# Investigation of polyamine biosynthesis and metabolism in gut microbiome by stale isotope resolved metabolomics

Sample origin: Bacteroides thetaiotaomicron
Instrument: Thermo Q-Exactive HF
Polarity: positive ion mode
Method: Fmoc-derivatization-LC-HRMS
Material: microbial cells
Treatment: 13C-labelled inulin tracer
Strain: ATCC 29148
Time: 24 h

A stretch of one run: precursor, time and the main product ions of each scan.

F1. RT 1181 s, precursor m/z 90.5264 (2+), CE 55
m/z 56.9656  17; 65.0394  4; 68.9528  100; 71.9301  5; 72.9378  15; 87.0046  15; 96.0100  5; 98.5126  6; 107.4764  4; 108.9588  4; 113.9641  45; 115.9646  6; 131.9745  15; 154.9905  6.

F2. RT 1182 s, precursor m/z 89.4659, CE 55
m/z 56.9657  7; 60.9585  6; 67.9525  11; 68.9528  100; 71.9299  2; 72.0451  7; 72.9379  13; 77.9995  4; 87.0046  18.

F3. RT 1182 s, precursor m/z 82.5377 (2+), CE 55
m/z 55.0550  7; 56.0503  4; 56.9656  31; 62.0246  8; 67.5107  8; 71.0298  100; 71.5302  6; 72.0285  8; 80.0350  26; 81.0339  5; 82.5377  22; 100.0248  20; 118.0352  5; 148.9688  4.

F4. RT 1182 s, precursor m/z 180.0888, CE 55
m/z 151.9079  3; 152.0622  15; 153.0701  39; 156.9745  10; 174.9852  100; 175.9843  3; 178.0779  49; 180.0892  11.

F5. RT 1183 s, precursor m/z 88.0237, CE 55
m/z 67.9525  51; 70.0659  100; 88.0221  58.

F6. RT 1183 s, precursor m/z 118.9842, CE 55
m/z 51.0307  2; 58.0660  100; 59.0738  92; 60.0772  4; 60.9791  2; 60.9873  5; 65.8823  3; 68.9529  9; 78.9977  15; 91.0548  55; 97.0081  66; 101.0621  2; 114.9714  3.

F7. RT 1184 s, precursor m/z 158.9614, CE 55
m/z 55.9352  3; 60.9874  2; 78.9977  34; 97.0081  100; 106.9924  38; 120.0238  8; 125.0028  55; 128.9509  2; 130.0082  4; 148.0185  3.

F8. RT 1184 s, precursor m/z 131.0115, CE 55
m/z 60.9873  4; 71.9300  5; 78.9977  19; 88.1127  3; 97.0081  100; 102.0136  3; 107.9508  4; 120.0238  25; 125.9612  3.

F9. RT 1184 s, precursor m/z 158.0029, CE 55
m/z 60.9872  3; 78.9977  41; 97.0081  100; 106.9924  42; 120.0240  7; 125.0028  61; 130.0080  5; 148.0187  3.

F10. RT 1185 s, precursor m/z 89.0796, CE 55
m/z 60.9585  6; 67.9525  20; 68.9528  100; 70.0659  4; 72.0451  8; 72.9378  7; 87.0046  12; 89.0797  44.

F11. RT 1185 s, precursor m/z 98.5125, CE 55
m/z 55.9351  3; 56.9430  11; 56.9656  51; 67.9526  4; 68.9528  100; 70.0659  5; 72.9379  18; 77.9581  3; 80.9458  3; 81.0705  6; 87.0048  9; 90.9482  7; 96.0101  3.

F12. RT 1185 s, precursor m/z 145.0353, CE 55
m/z 61.0476  2; 62.9299  71; 78.9976  4; 84.9603  20; 97.0081  20; 102.9708  4; 103.9562  15; 120.0238  4; 121.9665  100; 122.0195  17; 139.0182  4; 145.0355  4.

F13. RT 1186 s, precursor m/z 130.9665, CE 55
m/z 60.9873  9; 71.9301  5; 78.9977  31; 88.1128  2; 89.9407  2; 97.0081  100; 102.0133  3; 107.9508  3; 120.0239  22; 125.0026  2.

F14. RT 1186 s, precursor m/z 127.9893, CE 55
m/z 55.9352  89; 71.0942  58; 74.0215  50; 77.9543  42; 110.0243  59; 118.0352  100; 124.0188  63.

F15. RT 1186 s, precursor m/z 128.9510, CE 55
m/z 60.9873  3; 78.9977  19; 97.0081  100; 102.0135  3; 120.0239  27.

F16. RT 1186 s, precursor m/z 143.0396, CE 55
m/z 60.9075  10; 60.9874  14; 65.9365  9; 78.9978  31; 84.9605  21; 96.9132  10; 97.0081  70; 120.0239  100; 138.0344  22.

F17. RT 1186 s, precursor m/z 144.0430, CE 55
m/z 62.9298  54; 78.9978  26; 84.9604  61; 97.0081  100; 102.0136  8; 102.8937  7; 102.9708  14; 103.9561  10; 120.0239  78; 121.0079  7; 121.9665  73; 122.0196  12; 138.0343  23; 139.0183  6.

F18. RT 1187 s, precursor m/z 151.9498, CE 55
m/z 65.9263  5; 84.9445  13; 86.9934  14; 95.0861  5; 97.0080  12; 100.0249  26; 100.9393  7; 105.0038  26; 107.0495  4; 107.9603  100; 118.0354  6; 123.0405  5; 128.0197  16; 128.9869  5.

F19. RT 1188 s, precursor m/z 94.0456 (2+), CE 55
m/z 67.0551  35; 82.4768  33; 90.5315  22; 91.0017  78; 91.4820  51; 99.5366  27; 100.4872  24; 104.9084  57; 121.9583  57; 123.9553  21; 130.9589  73; 132.9554  33; 148.9690  100; 150.9661  28.

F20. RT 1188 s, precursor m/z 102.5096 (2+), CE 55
m/z 60.9873  11; 78.9977  34; 97.0081  100; 120.0239  18.

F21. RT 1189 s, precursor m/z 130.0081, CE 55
m/z 60.9873  9; 78.9977  29; 97.0081  100; 102.0134  3; 120.0239  23.

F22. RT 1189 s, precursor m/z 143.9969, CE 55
m/z 62.9299  44; 65.9045  18; 65.9561  16; 70.0279  18; 78.9977  34; 84.9604  84; 97.0083  100; 120.0239  68; 121.9666  60; 122.0196  15; 138.0342  31.

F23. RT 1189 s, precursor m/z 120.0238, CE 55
m/z 65.8892  24; 65.9570  24; 74.0940  21; 91.0550  36; 97.0082  100; 120.0239  73.

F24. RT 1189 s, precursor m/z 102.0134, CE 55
m/z 60.9873  13; 78.9977  33; 97.0081  100; 102.0136  2.

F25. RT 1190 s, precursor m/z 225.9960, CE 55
m/z 65.9055  34; 84.9602  54; 93.0704  34; 95.0862  46; 97.0082  42; 160.0180  43; 174.9849  94; 176.0137  100; 184.9693  47; 186.9777  39; 196.9328  55; 198.0012  44; 204.0088  86; 207.8833  43.

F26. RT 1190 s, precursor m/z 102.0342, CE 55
m/z 60.9873  12; 78.9977  33; 97.0081  100.

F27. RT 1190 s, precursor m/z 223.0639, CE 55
m/z 58.0659  3; 91.0547  2; 93.0706  3; 134.9814  10; 150.9764  20; 156.9870  4; 166.9713  27; 171.0029  3; 178.9713  100; 184.9819  5; 194.9664  9; 196.9821  4; 209.0116  2.

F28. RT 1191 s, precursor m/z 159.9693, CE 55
m/z 55.9352  22; 72.9379  17; 78.9977  25; 90.9483  11; 97.0081  100; 106.9924  21; 107.9956  5; 113.9640  15; 120.0239  15; 125.0028  33; 126.0061  9; 128.9510  8; 131.9744  8; 138.0343  19.

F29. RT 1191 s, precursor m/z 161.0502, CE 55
m/z 78.9978  6; 84.9603  6; 91.0549  2; 97.0081  19; 101.9502  2; 105.0704  3; 114.9712  10; 115.9704  5; 120.0240  11; 127.0072  3; 137.9873  4; 138.0343  100; 138.9861  2; 161.0503  14.

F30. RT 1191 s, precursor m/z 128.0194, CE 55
m/z 55.9352  57; 71.0580  30; 72.8980  26; 93.9793  28; 106.8620  27; 118.0352  100; 124.0188  44.
